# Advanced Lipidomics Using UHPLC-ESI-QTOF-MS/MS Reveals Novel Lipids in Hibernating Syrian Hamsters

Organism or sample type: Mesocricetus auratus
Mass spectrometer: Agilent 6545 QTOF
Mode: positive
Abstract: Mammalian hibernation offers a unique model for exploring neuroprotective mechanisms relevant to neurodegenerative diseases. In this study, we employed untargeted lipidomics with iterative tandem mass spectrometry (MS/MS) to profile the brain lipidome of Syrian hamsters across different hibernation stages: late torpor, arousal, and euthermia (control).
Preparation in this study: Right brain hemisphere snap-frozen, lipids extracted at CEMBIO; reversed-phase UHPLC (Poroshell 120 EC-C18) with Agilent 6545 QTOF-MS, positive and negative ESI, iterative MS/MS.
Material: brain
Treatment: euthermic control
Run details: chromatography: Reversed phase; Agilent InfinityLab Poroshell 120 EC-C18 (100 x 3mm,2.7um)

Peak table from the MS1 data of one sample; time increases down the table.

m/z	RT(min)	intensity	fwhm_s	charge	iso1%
495.479	11.41	7.7e2	27	-	-
812.542	11.41	7.3e2	5	-	-
570.458	11.43	4.0e3	430	-	-
104.107	11.43	2.1e3	16	-	-
817.693	11.43	2.0e3	9	1	45
596.575	11.43	1.7e3	8	-	-
823.539	11.43	1.0e3	4	-	-
242.284	11.43	9.0e2	36	-	-
298.347	11.43	8.1e2	8	-	-
869.561	11.45	4.1e3	12	-	-
388.394	11.45	2.9e3	423	-	-
785.085	11.45	2.7e3	5	-	-
842.542	11.45	2.6e3	7	1	51
609.593	11.45	2.0e3	9	1	53
1524.193	11.45	1.6e3	4	-	-
972.531	11.45	1.5e3	6	1	60
964.583	11.45	1.2e3	5	-	-
948.588	11.45	1.2e3	8	-	-
732.578	11.45	1.1e3	4	-	-
836.686	11.45	8.9e2	7	-	-
538.399	11.45	8.1e2	6	-	-
381.341	11.45	6.1e2	9	-	-
363.311	11.46	1.0e3	56	-	-
129.110	11.46	7.6e2	6	-	-
928.645	11.48	1.3e3	4	-	-
742.613	11.48	1.2e3	20	-	-
157.140	11.48	8.0e2	39	-	-
689.528	11.48	8.0e2	10	-	-
862.624	11.50	4.9e3	6	1	58
701.582	11.50	3.9e3	5	1	45
798.092	11.50	3.0e3	6	-	-
798.539	11.50	3.0e3	16	1	51
1550.208	11.50	2.3e3	7	1	95
594.350	11.50	1.6e3	6	-	-
920.687	11.50	1.3e3	5	-	-
540.303	11.50	1.3e3	5	-	-
643.531	11.50	1.1e3	5	-	-
794.592	11.51	5.0e3	5	1	50
738.624	11.51	4.8e3	6	1	58
792.553	11.51	2.9e3	6	1	50
681.486	11.51	2.8e3	6	1	52
625.519	11.51	1.2e3	4	-	-
922.698	11.51	9.4e2	11	-	-
880.542	11.51	8.2e2	13	-	-
952.612	11.53	3.2e3	5	1	50
1566.222	11.53	2.2e3	5	1	110
956.557	11.53	1.8e3	8	1	51
1592.236	11.53	1.5e3	4	-	-
888.646	11.53	1.3e3	4	-	-
1634.250	11.53	1.0e3	4	1	109
868.558	11.55	5.3e3	8	-	-
574.554	11.55	4.8e3	6	1	47
1598.204	11.55	3.7e3	4	1	111
870.559	11.55	2.5e3	12	1	37
974.603	11.55	1.9e3	9	1	56
922.552	11.55	1.8e3	5	1	68
825.573	11.55	1.7e3	4	-	-
742.536	11.55	1.5e3	4	-	-
850.592	11.55	1.5e3	7	1	68
908.590	11.55	1.3e3	6	-	-
904.573	11.55	1.3e3	6	2	89
1542.181	11.55	1.0e3	4	-	-
917.596	11.55	8.8e2	7	-	-
831.595	11.55	8.5e2	8	-	-
852.587	11.56	3.7e3	9	1	56
918.598	11.56	3.7e3	6	1	49
628.357	11.56	2.1e3	7	-	-
615.487	11.56	2.0e3	54	-	-
862.699	11.56	2.0e3	11	1	53
610.542	11.56	1.9e3	5	-	-
990.597	11.56	1.9e3	8	1	60
998.545	11.56	1.6e3	8	1	57
946.573	11.56	1.2e3	6	-	-
911.551	11.56	8.8e2	5	-	-
715.548	11.58	2.5e3	13	-	-
710.594	11.58	1.5e3	17	-	-
921.590	11.58	1.3e3	5	-	-
743.614	11.58	9.2e2	35	-	-
279.159	11.58	9.1e2	33	-	-
612.591	11.60	2.9e3	5	-	-
833.652	11.60	2.8e3	7	-	-
751.619	11.60	2.5e3	13	1	56
878.632	11.60	2.5e3	6	-	-
676.633	11.60	2.3e3	5	-	-
823.512	11.60	8.2e2	9	-	-
600.518	11.61	1.2e3	8	-	-
409.372	11.61	9.3e2	46	-	-
735.573	11.61	8.2e2	10	-	-
505.386	11.63	4.3e3	423	-	-
385.379	11.63	2.5e3	93	-	-
738.540	11.63	2.3e3	9	-	-
636.559	11.63	2.1e3	5	-	-
641.544	11.63	1.9e3	36	-	-
572.452	11.63	1.8e3	87	-	-
555.534	11.63	1.8e3	4	-	-
497.425	11.63	1.8e3	70	-	-
571.461	11.63	1.7e3	421	-	-
841.575	11.63	1.6e3	12	-	-
541.451	11.63	1.3e3	379	-	-
839.712	11.63	8.5e2	7	-	-
645.497	11.63	7.4e2	45	-	-
449.338	11.65	4.5e3	43	1	34
896.684	11.65	3.2e3	6	-	-
590.547	11.65	3.0e3	4	-	-
861.690	11.65	1.7e3	8	-	-
151.096	11.65	1.6e3	84	-	-
429.376	11.65	1.4e3	48	-	-
430.293	11.65	1.2e3	10	-	-
884.536	11.65	9.7e2	14	-	-
458.325	11.65	9.6e2	10	-	-
444.379	11.66	5.1e3	53	1	32
864.647	11.66	5.0e3	6	1	48
424.363	11.66	4.0e3	445	-	-
527.435	11.66	2.2e3	419	-	-
898.552	11.66	1.5e3	5	-	-
913.705	11.66	1.5e3	5	-	-
672.527	11.66	1.3e3	116	-	-
771.638	11.66	1.3e3	8	-	-
509.496	11.66	9.9e2	12	-	-
608.385	11.66	8.9e2	47	-	-
408.368	11.68	3.1e3	416	-	-
916.646	11.68	2.3e3	5	-	-
818.668	11.68	2.0e3	5	-	-
358.368	11.68	1.2e3	16	-	-
695.638	11.68	1.2e3	6	-	-
889.573	11.68	1.1e3	11	-	-
659.514	11.68	1.0e3	36	-	-
493.420	11.68	1.0e3	34	-	-
393.297	11.68	8.8e2	12	-	-
640.537	11.68	8.6e2	6	-	-
697.610	11.68	8.5e2	7	-	-
371.317	11.70	5.0e3	49	1	29
852.690	11.70	3.3e3	4	1	60
557.447	11.70	1.8e3	69	-	-
632.584	11.70	1.7e3	8	-	-
477.369	11.70	1.7e3	18	-	-
728.589	11.70	1.6e3	11	-	-
862.554	11.70	1.6e3	16	1	60
172.115	11.70	1.3e3	46	-	-
868.597	11.70	1.3e3	12	-	-
463.316	11.70	1.2e3	47	-	-
613.513	11.70	1.1e3	13	-	-
165.965	11.70	9.9e2	13	-	-
386.382	11.70	8.7e2	11	-	-
413.266	11.70	8.2e2	10	-	-
355.368	11.70	7.9e2	7	-	-
496.421	11.71	4.6e3	414	-	-
1086.322	11.71	3.8e3	4	-	-
506.390	11.71	1.5e3	420	-	-
456.285	11.71	1.3e3	434	-	-
884.727	11.71	1.2e3	7	-	-
312.363	11.71	1.1e3	39	-	-
421.361	11.71	1.1e3	53	-	-
684.570	11.71	1.0e3	25	-	-
552.483	11.71	1.0e3	5	-	-
553.491	11.71	7.8e2	9	-	-
827.674	11.73	5.1e3	5	-	-
580.567	11.73	3.8e3	5	-	-
627.492	11.73	3.7e3	19	-	-
628.498	11.73	3.4e3	44	-	-
562.557	11.73	2.4e3	5	-	-
213.009	11.73	2.4e3	12	-	-
419.315	11.73	2.2e3	33	-	-
888.569	11.73	2.0e3	15	-	-
862.637	11.73	1.7e3	7	-	-
360.362	11.73	1.6e3	425	-	-
725.604	11.73	1.6e3	37	1	57
586.460	11.73	1.3e3	37	-	-
538.398	11.73	1.3e3	16	-	-
104.107	11.73	1.2e3	4	-	-
399.355	11.73	1.2e3	50	-	-
405.368	11.73	1.2e3	44	-	-
234.185	11.73	9.2e2	57	-	-
785.667	11.75	5.1e3	3	-	-
452.394	11.75	4.8e3	417	-	-
540.447	11.75	3.4e3	422	-	-
149.023	11.75	3.1e3	133	-	-
654.600	11.75	1.2e3	13	-	-
449.395	11.75	1.1e3	36	-	-
400.346	11.75	1.1e3	45	-	-
131.163	11.75	1.0e3	53	-	-
642.545	11.76	4.7e3	5	1	46
798.601	11.76	4.2e3	8	1	59
860.664	11.76	3.5e3	5	-	-
850.570	11.76	2.8e3	6	-	-
340.393	11.76	2.7e3	128	-	-
580.639	11.76	1.6e3	21	-	-
377.330	11.76	1.6e3	429	-	-
579.537	11.76	1.4e3	4	-	-
230.248	11.76	1.0e3	47	-	-
269.034	11.76	8.1e2	6	-	-
369.428	11.78	4.6e3	55	-	-
854.718	11.78	4.3e3	6	-	-
369.384	11.78	3.7e3	66	-	-
447.347	11.78	2.8e3	30	1	39
792.625	11.78	2.7e3	4	-	-
768.589	11.78	2.1e3	9	1	57
1004.554	11.78	2.0e3	6	-	-
910.548	11.78	1.3e3	15	-	-
464.431	11.78	1.1e3	8	-	-
285.335	11.78	1.1e3	7	-	-
508.456	11.78	1.1e3	12	-	-
428.377	11.78	1.0e3	50	-	-
906.557	11.80	5.2e3	5	1	51
569.433	11.80	3.3e3	4	-	-
531.476	11.80	2.8e3	5	-	-
909.531	11.80	2.3e3	6	-	-
658.510	11.80	2.0e3	406	-	-
689.491	11.80	2.0e3	4	-	-
882.512	11.80	1.7e3	6	-	-
242.284	11.80	1.5e3	22	-	-
571.431	11.80	1.3e3	31	-	-
364.342	11.80	1.1e3	48	-	-
394.352	11.81	4.2e3	422	-	-
483.409	11.81	2.4e3	420	-	-
494.566	11.81	1.9e3	23	-	-
508.340	11.81	1.6e3	4	-	-
453.398	11.81	1.5e3	78	-	-
350.327	11.81	1.3e3	136	-	-
833.611	11.83	4.8e3	4	-	-
843.667	11.83	3.7e3	7	-	-
844.667	11.83	3.5e3	5	-	-
649.516	11.83	2.4e3	6	-	-
794.605	11.83	2.1e3	10	-	-
651.534	11.83	1.3e3	4	-	-
629.502	11.83	1.2e3	23	-	-
525.497	11.83	1.0e3	12	-	-
856.690	11.85	4.7e3	4	1	61
846.712	11.85	4.3e3	4	-	-
605.455	11.85	3.8e3	27	1	44
872.725	11.85	3.3e3	4	-	-
869.683	11.85	3.0e3	4	-	-
855.720	11.85	2.2e3	6	-	-
609.593	11.85	2.1e3	10	-	-
659.407	11.85	1.8e3	6	-	-
823.512	11.85	1.7e3	16	-	-
528.525	11.85	1.5e3	6	-	-
396.309	11.85	1.5e3	19	-	-
842.669	11.85	1.5e3	4	-	-
699.551	11.85	1.4e3	24	-	-
805.663	11.85	1.3e3	7	-	-
862.689	11.85	1.2e3	4	-	-
806.674	11.86	5.1e3	4	-	-
755.616	11.86	4.6e3	15	-	-
771.642	11.86	3.0e3	17	-	-
711.600	11.86	2.5e3	6	-	-
714.589	11.86	2.2e3	19	-	-
713.569	11.86	1.9e3	15	-	-
712.606	11.86	1.9e3	13	-	-
700.571	11.86	1.8e3	24	-	-
904.645	11.88	5.1e3	6	1	48
924.717	11.88	4.2e3	4	-	-
741.601	11.88	3.9e3	15	1	54
863.706	11.88	3.9e3	8	1	76
870.640	11.88	3.6e3	4	1	61
531.408	11.88	3.1e3	20	-	-
946.656	11.88	2.9e3	4	-	-
584.473	11.88	2.5e3	420	-	-
770.628	11.88	2.0e3	5	-	-
591.496	11.88	1.9e3	4	-	-
564.431	11.88	1.4e3	19	-	-
588.556	11.88	1.4e3	4	-	-
905.717	11.88	1.4e3	6	-	-
699.595	11.88	1.2e3	20	-	-
977.921	11.88	1.2e3	8	-	-
796.619	11.90	4.7e3	7	-	-
882.565	11.90	4.1e3	11	1	46
516.418	11.90	3.6e3	36	1	32
523.511	11.90	3.0e3	17	1	36
739.621	11.90	2.6e3	15	1	57
933.637	11.90	2.6e3	4	1	63
906.621	11.90	2.4e3	4	-	-
846.603	11.90	2.3e3	4	-	-
907.621	11.90	2.3e3	4	1	65
523.600	11.90	2.2e3	23	-	-
313.274	11.90	1.8e3	9	-	-
595.534	11.90	1.5e3	5	-	-
838.704	11.90	1.3e3	7	-	-
544.455	11.90	1.1e3	17	-	-
495.480	11.90	1.1e3	38	-	-
558.434	11.90	1.0e3	76	-	-
698.599	11.90	9.8e2	6	-	-
600.470	11.91	3.5e3	400	-	-
629.550	11.91	2.3e3	11	-	-
641.508	11.91	2.2e3	14	1	57
465.362	11.91	2.0e3	417	-	-
644.494	11.91	1.9e3	417	-	-
743.617	11.91	1.6e3	35	-	-
425.366	11.91	1.5e3	331	-	-
655.601	11.91	1.3e3	15	-	-
824.517	11.91	1.3e3	8	-	-
327.201	11.91	1.2e3	76	-	-
726.612	11.91	1.1e3	6	-	-
643.527	11.93	4.3e3	5	1	48
603.534	11.93	3.9e3	6	1	54
602.586	11.93	3.3e3	5	-	-
636.639	11.93	3.1e3	7	-	-
826.570	11.93	2.9e3	8	1	51
688.591	11.93	2.5e3	6	-	-
952.643	11.93	1.7e3	6	-	-
585.479	11.93	1.6e3	64	-	-
659.509	11.93	1.5e3	8	-	-
682.627	11.93	1.5e3	24	-	-
1012.664	11.93	1.3e3	6	-	-
759.523	11.93	1.1e3	15	-	-
701.572	11.93	1.1e3	16	-	-
881.565	11.95	4.6e3	27	-	-
766.656	11.95	4.6e3	4	1	71
155.155	11.95	4.4e3	379	-	-
753.636	11.95	2.0e3	30	-	-
754.641	11.95	1.7e3	28	-	-
698.653	11.95	1.3e3	9	-	-
713.610	11.95	1.2e3	17	-	-
104.107	11.96	2.6e3	7	-	-
625.608	11.96	2.3e3	5	-	-
579.582	11.96	2.2e3	9	-	-
540.530	11.96	2.0e3	16	-	-
580.580	11.96	1.5e3	27	-	-
695.631	11.96	1.4e3	22	-	-
410.324	11.96	1.3e3	21	-	-
697.606	11.96	1.1e3	9	-	-
547.400	11.96	9.8e2	6	-	-
812.615	11.98	4.5e3	5	-	-
769.632	11.98	4.2e3	14	-	-
953.735	11.98	3.8e3	3	-	-
922.652	11.98	3.6e3	5	-	-
628.550	11.98	3.2e3	5	-	-
539.514	11.98	1.3e3	16	-	-
854.595	11.98	1.3e3	7	-	-
568.546	11.98	1.3e3	21	-	-
711.589	11.98	1.2e3	10	-	-
683.631	11.98	1.1e3	10	-	-
444.309	11.98	1.1e3	6	-	-
550.628	12.00	4.8e3	24	-	-
766.576	12.00	3.1e3	8	-	-
921.639	12.00	2.7e3	6	-	-
583.565	12.00	2.7e3	10	-	-
920.641	12.00	2.6e3	12	-	-
894.620	12.00	2.4e3	6	-	-
935.656	12.00	2.0e3	4	-	-
740.639	12.00	1.9e3	14	-	-
768.657	12.00	1.7e3	24	-	-
635.613	12.00	1.6e3	8	-	-
601.474	12.00	1.3e3	149	-	-
746.600	12.00	1.3e3	5	-	-
864.646	12.01	4.5e3	5	1	53
152.144	12.01	2.3e3	366	-	-
741.638	12.01	2.0e3	11	-	-
845.609	12.01	1.6e3	12	-	-
469.393	12.01	1.6e3	414	-	-
753.665	12.01	1.5e3	22	-	-
715.589	12.01	1.4e3	34	-	-
563.468	12.01	1.0e3	7	-	-
575.470	12.03	3.6e3	39	1	26
839.703	12.03	3.2e3	7	-	-
680.480	12.03	2.9e3	25	-	-
868.680	12.03	2.7e3	9	1	64
852.585	12.03	2.7e3	5	-	-
537.533	12.03	2.3e3	31	1	49
643.597	12.03	2.2e3	4	-	-
585.445	12.03	2.2e3	33	-	-
534.443	12.03	1.5e3	36	-	-
298.347	12.03	1.5e3	49	-	-
618.573	12.03	1.2e3	5	-	-
637.586	12.03	1.2e3	30	-	-
737.539	12.05	2.9e3	24	-	-
664.591	12.05	2.4e3	7	-	-
551.632	12.05	2.1e3	24	-	-
300.202	12.05	2.0e3	438	-	-
671.583	12.05	1.8e3	5	-	-
242.284	12.05	1.2e3	57	-	-
752.659	12.05	1.2e3	12	-	-
790.564	12.05	1.0e3	11	-	-
736.543	12.05	9.1e2	4	-	-
799.674	12.06	4.4e3	14	-	-
882.749	12.06	4.2e3	4	-	-
634.612	12.06	3.1e3	8	-	-
781.667	12.06	2.8e3	18	-	-
724.688	12.06	2.7e3	6	-	-
787.553	12.06	2.4e3	32	-	-
806.683	12.06	2.1e3	8	-	-
758.222	12.06	9.1e2	8	-	-
533.443	12.08	5.3e3	37	-	-
621.520	12.08	4.3e3	32	1	45
677.547	12.08	3.9e3	5	-	-
693.522	12.08	2.9e3	5	-	-
656.592	12.08	2.4e3	6	-	-
608.606	12.08	2.1e3	22	-	-
737.639	12.08	1.7e3	4	-	-
627.567	12.08	1.6e3	6	-	-
553.369	12.08	1.4e3	14	-	-
660.612	12.08	1.4e3	6	-	-
799.248	12.08	1.4e3	14	1	72
607.573	12.08	1.1e3	7	-	-
131.162	12.08	9.6e2	10	-	-
636.637	12.08	9.5e2	6	-	-
807.684	12.10	2.9e3	8	-	-
623.573	12.10	2.6e3	8	-	-
920.680	12.10	2.4e3	5	-	-
655.564	12.10	1.9e3	20	-	-
